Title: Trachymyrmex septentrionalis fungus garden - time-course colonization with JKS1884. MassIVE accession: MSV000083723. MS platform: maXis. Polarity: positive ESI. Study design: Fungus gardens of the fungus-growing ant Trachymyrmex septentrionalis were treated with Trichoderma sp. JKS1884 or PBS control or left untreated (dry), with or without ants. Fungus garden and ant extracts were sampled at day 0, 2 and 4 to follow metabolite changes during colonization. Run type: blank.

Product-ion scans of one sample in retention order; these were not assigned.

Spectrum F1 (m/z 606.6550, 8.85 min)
Mz = np.array([606.653,604.661,604.616,590.662,353.385,352.392,340.397,338.374,323.328,321.308,298.339,297.128,296.333,284.332,277.142,270.302,269.107,267.275,237.090,203.153,111.128,97.106])
h = np.array([999,66,36,26,48,135,32,37,63,27,32,29,119,63,29,28,27,99,25,25,27,25])

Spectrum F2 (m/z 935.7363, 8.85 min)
Mz = np.array([935.743,933.710,810.617,809.616,808.617,807.616,777.604,766.543,623.505,612.383,603.522,602.517,601.516,599.494,598.395,597.385,527.358,525.357,207.098,184.081,164.011,95.093])
h = np.array([272,135,68,190,584,999,64,67,70,67,89,75,82,65,69,68,72,89,104,64,103,91])

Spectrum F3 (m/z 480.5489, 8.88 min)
Mz = np.array([480.548,478.520,421.254,356.385,339.191,329.361,328.354,310.354,285.333,284.333,270.314,256.295,254.281,254.186,253.048,228.273,224.100,172.216,165.090,147.082,135.118,111.125])
h = np.array([999,18,13,31,13,17,167,28,14,15,16,14,14,12,26,25,15,14,12,15,13,16])

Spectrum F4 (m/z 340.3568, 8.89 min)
Mz = np.array([340.355,338.340,322.270,283.222,256.251,175.113,167.142,135.121,123.129,111.090,102.096])
h = np.array([999,106,34,40,45,36,36,38,43,54,112])

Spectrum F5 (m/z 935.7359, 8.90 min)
Mz = np.array([933.717,809.618,808.622,807.611,806.598,805.634,725.540,713.496,623.492,614.468,604.535,603.506,601.519,599.405,597.382,527.366,525.356,341.308,207.105,164.006,145.997,95.092])
h = np.array([84,307,493,999,169,62,55,73,67,56,63,55,73,80,66,116,126,60,73,113,62,120])

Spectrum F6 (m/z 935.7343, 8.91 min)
Mz = np.array([935.731,933.188,810.622,809.627,808.606,807.609,806.605,805.608,721.490,694.475,654.442,623.503,599.407,527.355,525.352,505.347,305.981,164.010,162.146,149.135,139.117,126.113])
h = np.array([238,60,96,174,475,999,105,62,62,64,85,106,83,72,142,59,73,66,60,100,54,56])

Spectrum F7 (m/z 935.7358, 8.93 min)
Mz = np.array([935.735,933.711,933.204,932.681,810.618,809.614,808.614,807.615,806.606,805.594,653.464,623.505,615.489,543.367,527.367,526.355,525.353,473.345,223.133,207.103,135.124,120.970])
h = np.array([94,86,48,51,84,170,434,999,74,61,72,62,50,48,128,57,160,49,47,85,50,56])

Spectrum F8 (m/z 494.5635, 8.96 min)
Mz = np.array([494.565,492.544,402.298,381.806,336.805,314.359,301.335,300.324,290.788,284.329,282.313,268.300,245.782,242.292,239.236,228.262,223.211,222.176,125.101,109.105])
h = np.array([999,85,39,42,67,48,69,481,41,65,90,65,38,43,61,43,54,40,91,78])

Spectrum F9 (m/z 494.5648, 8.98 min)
Mz = np.array([494.566,492.539,491.454,478.975,442.805,432.204,426.805,363.776,354.799,329.095,326.818,318.801,309.821,301.328,300.327,284.331,274.804,273.809,247.170,242.286,240.258,161.133])
h = np.array([999,41,50,36,52,34,49,43,27,31,28,38,30,104,240,89,36,37,27,31,31,37])

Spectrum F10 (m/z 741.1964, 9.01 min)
Mz = np.array([429.087,416.035,415.035,361.026,360.027,359.026,356.067,355.068,344.974,341.017,301.059,300.061,299.061,285.009,281.050,240.095,239.094,225.043,221.085,168.058,167.058,149.048])
h = np.array([65,81,197,102,156,490,46,151,164,62,159,257,999,102,111,80,344,228,45,55,451,105])

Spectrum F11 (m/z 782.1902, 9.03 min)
Mz = np.array([782.189,431.085,373.094,361.028,360.034,359.029,358.063,357.066,356.070,355.072,301.058,300.062,299.065,285.010,225.056,225.044,223.066,208.001,185.079,184.075])
h = np.array([781,70,64,96,41,63,71,206,116,106,91,85,65,49,42,47,79,91,75,999])

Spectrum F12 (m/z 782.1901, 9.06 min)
Mz = np.array([782.193,357.064,355.067,207.999,185.077,184.075])
h = np.array([280,57,42,46,59,999])

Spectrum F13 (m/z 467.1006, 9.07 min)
Mz = np.array([467.099,464.507,356.387,344.013,340.390,338.364,235.126,227.046,190.908,181.079,159.126,139.119,95.093])
h = np.array([999,79,93,67,51,55,49,48,43,43,62,41,42])

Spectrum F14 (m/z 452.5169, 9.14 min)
Mz = np.array([452.517,450.504,338.377,328.357,321.311,312.358,300.325,284.334,282.317,256.299,241.148,239.891,228.266,228.060,210.112,205.045,201.246,200.238,188.039,187.035,111.119,95.092])
h = np.array([999,29,22,18,17,21,93,27,22,31,21,17,17,16,16,22,19,57,24,105,16,19])

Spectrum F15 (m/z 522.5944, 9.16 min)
Mz = np.array([522.592,520.577,506.559,346.761,339.369,324.286,319.143,296.331,282.320,272.293,270.313,268.298,255.290,254.289,242.013,239.241,190.100,173.122,137.081,111.049,109.110,101.105])
h = np.array([999,58,22,19,19,19,23,26,28,23,33,64,18,19,18,34,22,18,20,30,20,26])

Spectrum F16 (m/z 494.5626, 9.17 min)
Mz = np.array([494.564,492.552,354.808,337.806,336.812,334.814,328.028,309.816,301.329,300.327,296.331,284.328,282.319,270.312,242.283,239.240,230.243,187.038,184.895,167.046,109.104,95.091])
h = np.array([999,67,36,49,37,38,36,46,56,410,41,48,64,60,49,52,37,101,37,32,35,36])

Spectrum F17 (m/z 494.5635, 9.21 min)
Mz = np.array([494.563,492.544,408.798,384.824,363.793,354.815,337.803,336.803,334.819,318.787,301.329,300.324,293.151,283.310,282.325,271.318,267.281,253.031,242.283,217.202,188.030,116.998])
h = np.array([999,67,43,46,51,76,57,91,58,93,153,510,54,36,49,72,42,38,50,43,46,40])

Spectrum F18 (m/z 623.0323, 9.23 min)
Mz = np.array([623.033,620.705,558.017,541.004,540.005,478.989,477.989,475.994,457.984,455.986,415.975,413.976,393.971,391.974,353.959,351.962,333.948,331.953,329.959,290.928,289.943])
h = np.array([873,77,274,108,999,40,385,182,49,162,124,116,217,53,46,85,44,92,56,46,71])

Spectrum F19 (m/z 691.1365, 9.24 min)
Mz = np.array([691.137,431.085,373.094,361.023,359.029,358.064,357.067,356.071,355.071,302.060,301.060,300.061,299.061,298.086,297.085,287.006,285.016,281.052,227.043,225.059,224.066,223.067])
h = np.array([999,29,31,26,28,40,158,51,91,32,78,91,141,27,46,40,27,27,33,91,58,115])

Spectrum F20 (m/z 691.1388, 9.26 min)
Mz = np.array([691.141,689.506,373.098,361.035,360.035,359.035,358.072,357.070,356.071,355.071,302.052,301.063,300.066,299.066,297.074,227.038,225.060,225.041,224.065,223.068,184.073,137.132])
h = np.array([999,50,38,82,38,43,68,106,100,127,38,216,68,215,45,103,93,126,127,172,39,38])

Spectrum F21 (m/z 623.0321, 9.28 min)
Mz = np.array([623.033,620.704,559.015,558.017,541.005,540.005,478.989,477.989,475.991,457.983,455.985,415.974,413.976,393.969,373.963,353.956,351.961,331.953,289.944])
h = np.array([999,57,43,291,116,871,38,318,209,63,157,102,123,183,37,38,69,76,71])

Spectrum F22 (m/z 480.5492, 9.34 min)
Mz = np.array([480.548,478.526,357.395,356.388,338.376,328.356,312.364,311.364,310.343,256.299,228.269])
h = np.array([999,25,22,87,17,417,25,19,54,91,18])

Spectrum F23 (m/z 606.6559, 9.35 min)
Mz = np.array([606.653,604.787,604.664,590.648,487.262,430.212,354.379,353.395,352.391,340.396,323.333,304.975,301.335,297.310,296.324,294.318,283.321,270.319,268.281,267.264,122.039,109.101])
h = np.array([999,22,78,37,22,21,32,39,80,58,58,23,49,29,100,22,25,26,22,67,27,23])

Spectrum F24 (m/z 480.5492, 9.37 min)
Mz = np.array([480.549,357.383,356.385,329.361,328.356,310.349,244.281,228.270])
h = np.array([999,17,91,59,393,43,20,33])

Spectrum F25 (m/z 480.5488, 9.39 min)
Mz = np.array([480.548,357.400,356.386,338.374,329.356,328.356,310.350,284.326,256.301])
h = np.array([999,19,45,24,51,414,26,29,57])

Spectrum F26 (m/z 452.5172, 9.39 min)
Mz = np.array([452.518,301.333,300.325,284.332,200.242])
h = np.array([999,92,615,42,37])

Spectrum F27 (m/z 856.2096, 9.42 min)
Mz = np.array([856.210,431.086,430.091,375.080,373.099,372.101,371.100,362.027,361.027,360.030,359.026,358.067,357.066,356.070,355.070,301.060,300.062,299.061,287.006,285.010,223.064,167.057])
h = np.array([999,74,47,49,92,50,64,56,124,86,82,126,304,206,225,91,85,141,53,61,81,50])

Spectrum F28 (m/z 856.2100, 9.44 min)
Mz = np.array([856.209,431.086,375.079,373.096,362.033,361.024,360.025,359.062,359.026,358.067,357.068,356.070,355.069,302.055,301.061,300.059,299.062,287.010,285.007,283.021,225.062,223.062])
h = np.array([999,110,53,164,51,203,82,58,81,116,309,194,174,52,100,100,224,51,69,87,83,144])

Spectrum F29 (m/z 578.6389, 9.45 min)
Mz = np.array([576.649,576.610,562.618,538.569,489.417,352.395,343.337,334.186,327.335,326.378,324.354,323.340,312.361,298.355,296.334,296.261,284.337,270.315,267.272,173.134,153.094,131.076])
h = np.array([674,224,999,214,227,263,197,224,250,555,457,266,260,220,555,197,348,388,276,214,204,220])

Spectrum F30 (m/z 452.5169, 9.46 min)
Mz = np.array([452.517,450.502,301.325,300.328,284.340,282.315,201.244,200.242,139.027,97.112])
h = np.array([999,17,121,369,30,88,46,35,15,21])

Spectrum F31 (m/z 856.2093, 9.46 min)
Mz = np.array([856.211,431.089,430.094,373.102,373.070,372.094,371.100,362.020,361.024,360.026,359.059,357.060,356.062,355.068,301.059,300.073,299.067,286.005,285.009,283.019,223.062,167.060])
h = np.array([999,90,91,193,102,117,82,85,83,133,94,275,166,186,76,153,144,75,93,201,128,102])

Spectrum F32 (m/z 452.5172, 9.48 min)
Mz = np.array([452.518,328.356,301.330,300.327,200.234])
h = np.array([999,42,87,802,41])

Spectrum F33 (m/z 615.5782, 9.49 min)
Mz = np.array([615.578,613.413,536.623,505.385,503.372,459.430,306.282,249.144,193.087,136.111,120.104])
h = np.array([999,46,53,44,44,47,45,46,59,50,69])

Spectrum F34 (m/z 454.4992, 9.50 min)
Mz = np.array([452.517,301.327,300.325,282.312,200.238])
h = np.array([676,208,999,72,45])

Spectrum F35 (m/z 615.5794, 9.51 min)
Mz = np.array([615.581,613.526,613.445,600.584,600.424,521.422,368.136,312.363,296.327,253.142,250.181,161.065,137.058,96.083])
h = np.array([999,76,59,54,61,58,54,53,62,65,57,67,63,64])

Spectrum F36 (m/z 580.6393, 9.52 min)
Mz = np.array([580.634,578.645,577.665,359.259,352.390,328.352,326.335,325.377,324.363,314.335,311.311,297.321,296.333,295.298,282.314,268.296,267.263,266.127,239.245,119.089,105.072,104.976])
h = np.array([921,999,71,57,134,87,65,49,162,47,55,65,178,94,259,123,59,49,55,47,49,50])

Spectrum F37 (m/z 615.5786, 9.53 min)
Mz = np.array([615.581,613.404,426.314,400.392,387.181,175.152,167.095,138.090])
h = np.array([999,56,56,69,54,69,60,62])

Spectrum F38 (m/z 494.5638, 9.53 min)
Mz = np.array([494.564,492.548,444.808,426.806,408.794,381.799,375.777,366.367,363.795,354.812,336.791,323.331,308.329,304.822,301.330,300.324,296.892,296.326,268.087,240.273,197.048,178.134])
h = np.array([999,54,33,53,34,82,39,33,64,63,38,37,41,38,84,628,47,35,35,42,38,42])

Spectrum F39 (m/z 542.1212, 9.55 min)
Mz = np.array([542.120,540.619,539.622,538.616,538.568,418.026,417.037,348.967,346.969,303.059,302.059,301.329,301.058,300.328,300.068,299.060,285.336,283.044,256.254,169.056,168.058,167.060])
h = np.array([999,22,103,69,14,18,13,15,34,29,36,23,45,52,27,17,14,11,17,19,19,35])

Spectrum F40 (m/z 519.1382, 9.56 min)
Mz = np.array([517.366,417.040,415.029,359.032,346.971,345.972,344.976,324.984,301.061,300.064,299.064,285.016,283.031,281.053,266.994,239.106,226.047,225.045,223.063,168.055,167.059,149.049])
h = np.array([66,63,80,114,105,51,371,58,132,279,999,72,198,135,67,96,47,271,48,57,604,89])

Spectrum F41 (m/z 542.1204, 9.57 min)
Mz = np.array([542.123,539.620,538.618,418.045,362.020,311.296,303.054,302.061,301.326,301.061,300.327,300.300,300.058,299.060,284.037,283.049,241.096,227.029,169.056,168.055,167.061,107.970])
h = np.array([999,383,221,30,24,44,66,103,77,130,77,47,30,47,24,35,48,44,45,42,35,25])

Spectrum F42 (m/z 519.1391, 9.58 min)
Mz = np.array([517.375,417.272,415.056,363.985,344.984,301.065,300.055,299.062,285.022,284.041,283.333,270.316,267.270,251.127,251.019,239.093,225.051,178.925,167.057,163.912,123.123])
h = np.array([280,128,122,107,153,207,306,999,109,113,161,368,144,107,142,105,101,101,442,119,140])

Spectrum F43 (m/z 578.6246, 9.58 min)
Mz = np.array([578.620,576.641,562.598,433.036,354.371,353.370,327.370,326.379,325.361,324.360,323.360,300.329,296.329,285.333,284.330,282.316,270.315,268.297,223.064,211.100,169.203,153.060])
h = np.array([999,123,62,65,72,56,73,135,64,160,60,138,185,62,80,126,117,175,56,56,72,62])

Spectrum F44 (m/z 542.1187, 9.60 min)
Mz = np.array([542.123,540.560,539.622,539.529,538.622,537.600,401.009,369.165,368.390,364.306,354.006,302.335,301.329,300.325,300.061,299.056,284.293,256.264,226.064,221.170,167.058,101.067])
h = np.array([771,57,999,48,675,67,47,64,57,52,46,86,180,303,82,54,99,207,61,68,73,49])

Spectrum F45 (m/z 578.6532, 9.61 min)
Mz = np.array([578.660,576.643,575.411,392.177,352.384,327.374,326.379,324.358,313.361,300.339,296.330,295.298,284.333,282.278,270.315,268.296,268.267,267.270,266.247,249.263,228.279,109.105])
h = np.array([999,212,106,62,59,73,63,134,49,75,94,81,78,65,165,97,51,81,50,53,49,52])

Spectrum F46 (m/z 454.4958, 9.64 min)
Mz = np.array([452.520,301.327,300.325,282.316])
h = np.array([371,165,999,55])

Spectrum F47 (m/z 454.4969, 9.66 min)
Mz = np.array([452.517,301.330,300.325,282.312])
h = np.array([304,163,999,68])

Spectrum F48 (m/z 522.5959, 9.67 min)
Mz = np.array([522.596,520.570,507.582,502.537,436.482,380.983,323.098,319.153,296.334,286.277,284.332,282.310,272.297,271.322,268.298,250.244,239.234,194.133])
h = np.array([999,44,24,20,28,24,24,20,38,20,78,45,27,28,71,20,44,20])

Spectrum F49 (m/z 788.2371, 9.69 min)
Mz = np.array([785.571,604.540,472.940,429.096,417.295,400.973,373.079,371.100,359.021,358.077,357.076,355.067,299.082,285.013,282.048,223.065,185.080,184.074,175.119,124.091])
h = np.array([46,60,55,40,65,44,48,68,50,57,92,87,45,58,50,106,170,999,53,44])

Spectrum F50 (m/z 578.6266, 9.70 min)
Mz = np.array([578.631,576.635,562.628,394.340,326.403,324.331,312.358,301.327,300.343,298.344,296.331,295.304,293.291,284.338,282.318,271.309,270.312,269.305,268.301,165.091,131.089,107.092])
h = np.array([999,152,84,42,43,67,53,63,47,55,95,63,46,68,50,52,94,42,117,43,44,41])

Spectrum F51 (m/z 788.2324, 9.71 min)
Mz = np.array([603.535,603.499,429.095,375.079,372.104,371.099,360.037,359.029,357.054,356.077,355.064,300.061,299.066,285.016,237.078,233.219,225.048,223.065,184.077,177.146,139.109,123.042])
h = np.array([97,104,80,86,75,201,81,149,82,240,219,221,144,137,126,71,93,177,999,84,70,74])

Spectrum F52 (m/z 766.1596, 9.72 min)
Mz = np.array([361.032,359.062,359.043,358.073,357.066,357.028,356.073,355.072,303.063,302.062,301.056,300.067,299.066,286.998,268.987,226.047,225.060,224.063,223.065,184.075,169.055,101.080])
h = np.array([258,315,328,463,671,221,306,706,221,481,858,600,439,245,309,295,999,245,847,439,247,269])

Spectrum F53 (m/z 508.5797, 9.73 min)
Mz = np.array([508.580,506.561,357.394,356.387,338.376,284.331,256.299])
h = np.array([999,14,38,268,44,23,24])

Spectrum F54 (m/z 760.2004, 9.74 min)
Mz = np.array([467.363,429.083,373.087,371.106,359.030,356.069,355.068,303.016,301.057,300.057,299.061,297.082,296.324,286.006,285.012,281.051,268.979,226.042,225.044,224.063,223.067,184.077])
h = np.array([103,228,199,239,249,574,999,180,272,124,890,151,116,210,284,139,108,105,583,134,716,275])

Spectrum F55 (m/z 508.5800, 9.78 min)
Mz = np.array([508.580,506.564,357.392,356.387,338.375,284.330,256.299])
h = np.array([999,14,40,293,23,20,16])

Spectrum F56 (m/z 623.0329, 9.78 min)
Mz = np.array([623.033,620.707,558.014,541.001,540.005,477.987,475.992,457.978,455.989,415.974,414.968,413.974,393.972,353.956,352.945,351.959,349.963,331.950,300.328,289.949,287.944,269.939])
h = np.array([802,208,313,99,999,427,203,104,163,208,61,147,233,74,69,90,73,81,68,48,62,51])

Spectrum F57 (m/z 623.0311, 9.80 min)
Mz = np.array([623.037,620.715,559.009,558.016,541.012,540.011,477.990,475.994,457.981,455.987,416.965,415.971,413.972,395.970,393.968,353.956,351.960,331.954,329.956,311.946,290.946,125.992])
h = np.array([877,162,53,248,90,999,359,182,63,216,50,152,159,79,207,88,71,124,84,77,80,55])

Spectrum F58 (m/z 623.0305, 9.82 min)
Mz = np.array([623.034,620.708,558.015,541.012,540.006,477.985,475.993,457.987,456.996,455.984,415.970,413.976,411.986,393.965,373.958,351.959,331.953,311.949,290.927,289.937,287.951,282.281])
h = np.array([999,158,314,69,945,354,190,83,72,141,118,148,49,182,53,75,122,54,52,64,49,50])

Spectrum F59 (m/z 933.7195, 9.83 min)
Mz = np.array([933.717,931.229,930.233,916.712,915.702,846.636,845.630,794.602,793.598,782.598,764.588,763.592,693.506,680.497,654.463,653.487,635.462,624.439,599.502,566.381,485.358,335.215])
h = np.array([831,540,298,332,534,800,999,165,184,132,219,198,189,213,127,248,189,161,194,136,331,381])

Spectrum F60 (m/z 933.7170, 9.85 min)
Mz = np.array([933.714,931.228,930.229,929.229,916.709,915.716,846.631,845.626,764.596,763.589,680.499,653.476,485.363,335.216])
h = np.array([125,999,651,196,63,107,126,240,49,41,92,44,66,47])

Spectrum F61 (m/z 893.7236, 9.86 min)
Mz = np.array([893.727,613.495,431.085,430.091,429.091,419.989,373.080,361.024,360.028,359.032,357.067,356.073,355.072,303.016,300.062,299.062,285.011,241.093,240.096,239.095,225.043,167.056])
h = np.array([268,199,171,255,262,169,179,481,774,918,538,501,883,224,501,999,407,348,222,815,327,733])

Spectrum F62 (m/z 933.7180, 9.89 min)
Mz = np.array([933.712,931.230,930.228,929.231,916.712,915.706,847.629,846.630,845.630,804.625,794.601,793.585,781.595,764.589,680.500,653.472,635.461,621.479,613.483,485.356,335.219,317.211])
h = np.array([683,719,554,108,280,415,178,580,999,139,132,140,118,133,218,251,127,123,150,166,234,100])

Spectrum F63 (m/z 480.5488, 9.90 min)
Mz = np.array([480.548,357.382,356.385,329.361,328.355,311.350,310.334,307.229,284.330,256.298,229.275,228.265,223.245,210.116,172.210,123.121,95.080])
h = np.array([999,11,59,38,185,33,19,11,20,16,13,28,13,10,10,21,12])
